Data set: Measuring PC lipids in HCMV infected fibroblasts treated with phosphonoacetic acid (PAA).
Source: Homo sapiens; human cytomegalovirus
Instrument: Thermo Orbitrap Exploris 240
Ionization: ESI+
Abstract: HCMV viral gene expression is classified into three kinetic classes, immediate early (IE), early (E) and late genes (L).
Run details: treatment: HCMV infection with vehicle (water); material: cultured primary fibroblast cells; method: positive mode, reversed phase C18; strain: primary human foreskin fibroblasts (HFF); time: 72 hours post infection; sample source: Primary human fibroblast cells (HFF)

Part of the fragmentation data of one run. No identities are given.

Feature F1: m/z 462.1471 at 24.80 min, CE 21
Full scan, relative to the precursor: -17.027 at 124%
149.8303:94
213.0519:88
223.7801:96
385.2151:98
413.9012:100

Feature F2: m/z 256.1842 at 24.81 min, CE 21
68.8806:2
194.0094:13
203.0853:10
256.1842:100

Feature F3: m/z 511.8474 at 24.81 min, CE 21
58.9862:90
218.0386:98
363.3054:87
408.2913:97
410.7899:100

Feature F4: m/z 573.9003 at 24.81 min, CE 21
101.8708:87
103.0760:100
155.8729:81
538.1122:86

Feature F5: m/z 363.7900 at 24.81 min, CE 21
57.0206:17
65.9803:23
158.9639:24
203.0851:100
216.2218:21
269.0066:19

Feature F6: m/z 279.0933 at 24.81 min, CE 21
57.0700:25
115.1394:11
149.0232:100
149.0650:11
167.0339:26
182.0550:12
203.0851:72
223.0760:16
251.0706:23
279.0930:82

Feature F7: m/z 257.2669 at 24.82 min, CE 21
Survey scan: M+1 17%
74.0320:6
91.1295:6
199.8450:6
203.0855:49
257.2668:100

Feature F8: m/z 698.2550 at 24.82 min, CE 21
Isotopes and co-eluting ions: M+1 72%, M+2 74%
145.0230:16
149.0449:20
203.0854:80
221.0847:52
237.8009:16
239.0949:55
295.1031:33
299.0608:23
342.0527:16
369.1225:44
588.7437:17
608.4506:18
698.2526:100

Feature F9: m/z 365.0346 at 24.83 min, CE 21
66.0921:68
83.1037:73
204.1585:78
221.2756:76
248.9138:100
259.2577:72
304.9768:69
314.8067:80
349.7137:77
365.0368:92

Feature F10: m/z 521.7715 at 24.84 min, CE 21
88.0903:34
99.8591:34
330.8448:100
421.4431:35
454.1874:37
499.1250:37
521.7722:60

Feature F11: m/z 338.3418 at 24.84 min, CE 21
61.0275:10
67.0931:10
72.0318:11
98.0895:13
139.9228:10
203.0854:69
231.2898:11
316.9582:10
338.3422:100

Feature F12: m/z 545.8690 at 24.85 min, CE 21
70.0253:21
95.1211:23
116.9997:22
121.0100:21
142.8200:27
175.1696:19
203.0856:100
232.1191:23
266.3167:22

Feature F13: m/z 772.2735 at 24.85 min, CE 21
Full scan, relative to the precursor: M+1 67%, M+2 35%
145.0035:54
196.2310:53
221.0837:61
288.1652:49
295.1031:71
461.2614:53
625.0076:57
645.3932:46
772.2729:100

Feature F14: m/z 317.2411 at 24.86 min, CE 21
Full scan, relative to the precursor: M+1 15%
55.8937:19
102.1276:89
203.0852:100
211.1520:21
303.8835:19

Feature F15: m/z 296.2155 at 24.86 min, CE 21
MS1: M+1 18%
73.9526:6
74.8843:6
90.9766:19
125.1074:23
207.1856:60
276.9763:7
296.2154:100

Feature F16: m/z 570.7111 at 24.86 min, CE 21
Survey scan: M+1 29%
203.0850:100
279.0328:19
292.7708:17
364.7849:19
553.2458:17

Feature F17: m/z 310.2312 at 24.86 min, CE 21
94.0265:16
95.0885:16
106.1111:19
125.1074:24
207.1854:61
289.9491:17
310.2311:100

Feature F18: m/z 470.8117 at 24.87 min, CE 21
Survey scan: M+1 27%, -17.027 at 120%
54.9265:45
69.0177:62
99.0180:54
140.9338:46
147.8521:50
165.0563:56
202.0665:100
212.0845:49
226.2607:53
279.3250:47

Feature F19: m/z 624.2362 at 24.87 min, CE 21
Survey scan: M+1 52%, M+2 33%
144.9950:31
154.0593:32
218.0517:39
221.0848:52
239.0936:43
311.9085:36
363.4469:35
369.1213:50
397.2977:38
624.2357:100

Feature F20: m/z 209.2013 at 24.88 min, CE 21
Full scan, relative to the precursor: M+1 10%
69.0581:2
85.0131:2
102.0773:2
149.0228:3
203.0849:14
209.2010:100

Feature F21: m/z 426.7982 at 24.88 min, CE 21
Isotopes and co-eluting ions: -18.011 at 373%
60.9045:19
149.0738:16
149.1287:19
203.0853:100
272.7177:18
357.1064:19

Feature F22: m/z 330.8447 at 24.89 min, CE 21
50.9884:20
88.1230:21
96.0916:22
119.1333:20
142.8522:21
301.3230:24
330.8446:100

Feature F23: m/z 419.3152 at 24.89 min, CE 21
57.6309:78
61.3756:95
64.3955:97
73.4229:75
75.4172:70
90.2772:75
97.8355:85
98.6195:74
107.5423:82
128.2427:74
149.0235:100
151.9335:76
316.9919:91

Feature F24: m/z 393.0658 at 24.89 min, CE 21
60.0908:22
75.9643:23
149.0235:58
150.0265:30
175.1457:22
203.0853:38
233.1326:24
244.2297:23
248.9146:66
280.9975:20
290.9616:28
302.8196:49
308.9721:28
320.8305:38
324.7408:23
333.7029:24
393.0655:100

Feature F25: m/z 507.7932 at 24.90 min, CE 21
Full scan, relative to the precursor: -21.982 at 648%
75.9865:18
125.9238:17
145.0496:17
200.9391:20
202.0775:100
220.7963:16
330.8445:43
462.1621:20

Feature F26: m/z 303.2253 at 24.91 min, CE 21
102.1160:14
102.1277:33
173.1620:14
202.0778:100
268.0870:15

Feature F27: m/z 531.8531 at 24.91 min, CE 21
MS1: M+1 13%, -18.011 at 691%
74.0535:15
144.1268:16
202.0779:100
203.0859:20
258.8631:14
273.7078:16

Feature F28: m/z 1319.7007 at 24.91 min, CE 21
142.0650:91
147.1112:89
282.9812:80
285.8463:99
321.7568:90
352.8299:86
428.2654:93
430.9007:87
485.9967:100
705.5970:89
878.2585:91

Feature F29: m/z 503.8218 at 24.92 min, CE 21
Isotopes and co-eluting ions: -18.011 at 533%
66.4186:15
70.5175:14
84.3346:15
104.1896:15
202.0777:100

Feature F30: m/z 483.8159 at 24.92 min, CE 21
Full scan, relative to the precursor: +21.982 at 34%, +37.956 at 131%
54.0152:15
57.9946:14
122.9183:15
202.0777:100
405.9230:14
469.8044:15

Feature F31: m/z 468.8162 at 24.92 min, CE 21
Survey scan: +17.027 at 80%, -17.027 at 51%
50.9380:15
58.9343:14
69.0807:14
94.0260:14
110.9611:14
154.0911:13
202.0780:100
203.0851:25
249.1541:13
304.9448:15
319.7944:19
379.2087:14
409.7874:21
410.7578:13
427.7991:17

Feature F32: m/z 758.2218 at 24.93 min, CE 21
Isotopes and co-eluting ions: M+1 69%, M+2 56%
146.9732:2
149.0448:6
167.0554:6
182.9616:2
199.9415:2
221.0843:4
225.0431:3
239.0950:6
275.1351:2
281.0508:6
295.1038:2
298.0898:2
299.0619:29
300.0609:2
341.0193:3
344.9760:3
355.0709:12
359.0294:16
415.0367:14
416.9862:2
429.0881:14
503.1070:10
758.2216:100

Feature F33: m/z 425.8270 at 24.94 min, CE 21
150.8809:72
317.7214:100
382.3114:79
425.8294:77

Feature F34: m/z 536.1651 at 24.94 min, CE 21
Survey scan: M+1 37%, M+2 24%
79.0521:31
127.9858:34
288.9499:33
299.0617:74
321.0863:37
509.2046:33
536.1651:100

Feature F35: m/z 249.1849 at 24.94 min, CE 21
69.8962:25
97.9082:30
249.1851:100

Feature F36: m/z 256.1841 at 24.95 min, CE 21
194.0092:12
250.8426:2
256.1841:100

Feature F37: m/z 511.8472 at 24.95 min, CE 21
130.9904:12
140.1395:11
203.0849:100
238.7573:12

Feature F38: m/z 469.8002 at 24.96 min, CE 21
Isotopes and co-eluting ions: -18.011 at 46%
53.4754:73
59.4475:76
66.4305:80
85.1831:78
86.2191:75
103.2027:69
117.6222:100
124.4206:73
140.4178:68
140.9850:74
206.3089:70
209.3285:68
253.9481:84
409.9644:70

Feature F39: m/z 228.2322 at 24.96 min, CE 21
53.0396:6
228.2321:100

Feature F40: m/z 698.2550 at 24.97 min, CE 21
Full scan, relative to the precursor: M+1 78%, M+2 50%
76.9616:14
92.9539:17
212.1122:14
221.0842:33
239.0948:38
285.6990:13
295.1032:39
369.1221:21
434.8394:15
471.4031:13
538.6141:14
698.2546:100

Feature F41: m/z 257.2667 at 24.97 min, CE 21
101.1301:6
122.8996:7
249.1298:7
257.2668:100

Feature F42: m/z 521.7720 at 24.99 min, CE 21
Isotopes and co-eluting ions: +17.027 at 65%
56.8965:50
76.0471:50
128.9619:51
139.0357:64
208.1226:45
296.1990:49
330.8450:97
379.2317:49
480.7781:56
521.7717:100

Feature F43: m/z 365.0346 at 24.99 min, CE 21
141.8480:26
248.9141:45
308.9712:29
365.0345:100

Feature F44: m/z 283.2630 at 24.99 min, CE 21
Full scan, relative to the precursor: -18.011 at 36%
79.8714:49
174.1333:49
283.2634:100

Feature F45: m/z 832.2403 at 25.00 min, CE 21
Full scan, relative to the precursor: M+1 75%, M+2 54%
149.0452:10
154.1465:4
221.0845:12
225.0425:6
239.0954:13
281.0515:7
295.1035:4
299.0615:12
355.0699:54
356.0715:5
359.0286:8
415.0356:9
429.0892:10
509.4373:4
832.2400:100

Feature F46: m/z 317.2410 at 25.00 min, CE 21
81.0535:20
102.1276:100
117.1294:17
127.1690:20
159.1433:18
220.0596:23
240.8660:21
245.1062:27
274.2926:24
285.9138:21
288.2379:20

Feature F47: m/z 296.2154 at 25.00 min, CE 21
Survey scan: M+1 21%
90.9767:17
125.1074:25
188.8498:5
207.1856:44
296.2156:100

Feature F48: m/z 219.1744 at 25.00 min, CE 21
48.9738:6
64.9702:7
158.8126:7
219.1741:100

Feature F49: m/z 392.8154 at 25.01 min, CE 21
57.0699:29
84.9955:17
112.0077:19
125.9073:21
149.0231:100
150.0267:67
157.1089:20
167.0340:22
248.9144:30
290.9616:24
302.8200:60
308.9705:28
320.8307:36
376.7184:23
392.8159:30

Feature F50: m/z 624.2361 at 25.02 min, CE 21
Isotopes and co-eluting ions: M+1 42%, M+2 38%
109.8618:25
176.0568:25
187.0370:27
196.8281:25
214.0210:28
221.0844:40
228.2777:26
239.0954:60
255.8717:26
295.1029:53
299.0624:31
415.7109:26
511.7338:34
550.7815:29
624.2341:100

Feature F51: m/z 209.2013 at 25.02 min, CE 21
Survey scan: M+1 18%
149.0233:2
209.2012:100
